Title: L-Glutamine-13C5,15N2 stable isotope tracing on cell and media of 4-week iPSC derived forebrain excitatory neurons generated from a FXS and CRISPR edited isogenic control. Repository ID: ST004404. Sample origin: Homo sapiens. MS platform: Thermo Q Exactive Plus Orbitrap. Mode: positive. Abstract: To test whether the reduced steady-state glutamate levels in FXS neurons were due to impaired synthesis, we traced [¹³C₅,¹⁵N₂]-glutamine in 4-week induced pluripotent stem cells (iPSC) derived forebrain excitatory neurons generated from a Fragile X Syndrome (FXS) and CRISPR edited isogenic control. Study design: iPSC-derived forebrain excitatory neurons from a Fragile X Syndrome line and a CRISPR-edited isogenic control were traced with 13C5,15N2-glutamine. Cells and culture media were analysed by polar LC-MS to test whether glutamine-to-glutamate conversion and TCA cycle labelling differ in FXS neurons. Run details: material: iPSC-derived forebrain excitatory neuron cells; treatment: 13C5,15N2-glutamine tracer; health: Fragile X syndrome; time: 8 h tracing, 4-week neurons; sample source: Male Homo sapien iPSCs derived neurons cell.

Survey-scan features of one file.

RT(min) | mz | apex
0.12 | 180.077 | 4.4e4
0.22 | 108.064 | 5.1e4
0.22 | 151.123 | 3.5e4
0.22 | 371.101 | 3.4e4
0.24 | 89.060 | 3.7e4
0.27 | 161.071 | 4.5e4
0.29 | 160.901 | 7.3e4
0.29 | 197.103 | 4.3e4
0.29 | 100.087 | 4.1e4
0.29 | 311.269 | 3.9e4
0.29 | 167.107 | 3.6e4
0.29 | 225.196 | 3.5e4
0.31 | 211.144 | 3.9e4
0.34 | 127.087 | 8.4e5
0.34 | 81.070 | 3.9e4
0.34 | 192.088 | 3.6e4
0.34 | 212.085 | 3.1e4
0.36 | 177.102 | 3.7e4
0.36 | 126.074 | 3.5e4
0.36 | 158.093 | 3.5e4
0.36 | 201.123 | 3.2e4
0.39 | 222.098 | 4.2e4
0.39 | 200.201 | 3.8e4
0.41 | 254.175 | 4.8e4
0.41 | 172.112 | 4.1e4
0.41 | 162.066 | 3.2e4
0.41 | 306.072 | 3.2e4
0.44 | 130.149 | 5.6e4
0.44 | 130.167 | 4.2e4
0.44 | 322.910 | 3.8e4
0.46 | 74.061 | 8.6e5
0.46 | 130.166 | 7.1e4
0.46 | 178.036 | 4.6e4
0.46 | 209.165 | 4.2e4
0.46 | 194.092 | 4.1e4
0.48 | 105.074 | 4.0e4
0.48 | 203.093 | 3.9e4
0.48 | 234.149 | 3.8e4
0.48 | 238.180 | 3.8e4
0.48 | 192.077 | 3.2e4
0.51 | 117.091 | 4.3e4
0.51 | 173.165 | 3.8e4
0.53 | 83.061 | 1.0e6
0.53 | 130.164 | 1.5e5
0.53 | 130.155 | 1.3e5
0.53 | 200.165 | 4.6e4
0.53 | 140.038 | 4.4e4
0.53 | 215.158 | 4.2e4
0.53 | 95.024 | 3.6e4
0.53 | 88.051 | 3.5e4
0.53 | 296.051 | 3.2e4
0.58 | 74.061 | 7.2e5
0.58 | 124.112 | 4.0e4
0.58 | 212.128 | 3.8e4
0.60 | 120.102 | 4.8e4
0.60 | 846.291 | 4.6e4
0.60 | 850.783 | 3.4e4
0.63 | 107.061 | 5.8e5
0.63 | 213.232 | 7.6e4
0.63 | 225.123 | 4.6e4
0.63 | 160.116 | 4.4e4
0.63 | 170.129 | 4.3e4
0.63 | 223.169 | 3.9e4
0.63 | 822.751 | 3.8e4
0.65 | 131.060 | 1.2e5
0.65 | 131.165 | 4.6e4
0.65 | 192.138 | 4.3e4
0.65 | 256.263 | 3.7e4
0.68 | 664.456 | 3.9e4
0.70 | 123.081 | 4.1e4
0.70 | 177.033 | 3.7e4
0.72 | 146.060 | 4.0e4
0.72 | 154.072 | 4.0e4
0.72 | 123.117 | 3.2e4
0.75 | 222.149 | 3.7e4
0.75 | 194.129 | 3.4e4
0.75 | 438.378 | 3.4e4
0.75 | 157.061 | 3.2e4
0.77 | 337.296 | 6.8e4
0.77 | 286.310 | 4.8e4
0.77 | 163.108 | 4.5e4
0.77 | 241.180 | 3.2e4
0.80 | 130.123 | 2.1e5
0.80 | 198.149 | 1.4e5
0.80 | 178.072 | 4.4e4
0.80 | 182.129 | 3.9e4
0.80 | 164.101 | 3.4e4
0.82 | 201.123 | 3.4e4
0.82 | 192.077 | 3.4e4
0.84 | 280.162 | 3.9e4
0.87 | 117.091 | 4.9e4
0.87 | 197.103 | 3.9e4
0.89 | 129.068 | 4.4e4
0.89 | 94.046 | 3.9e4
0.92 | 124.112 | 3.4e4
0.94 | 87.100 | 3.6e4
0.96 | 160.901 | 4.5e4
0.96 | 140.038 | 4.3e4
0.99 | 140.093 | 3.4e4
1.01 | 128.144 | 7.7e4
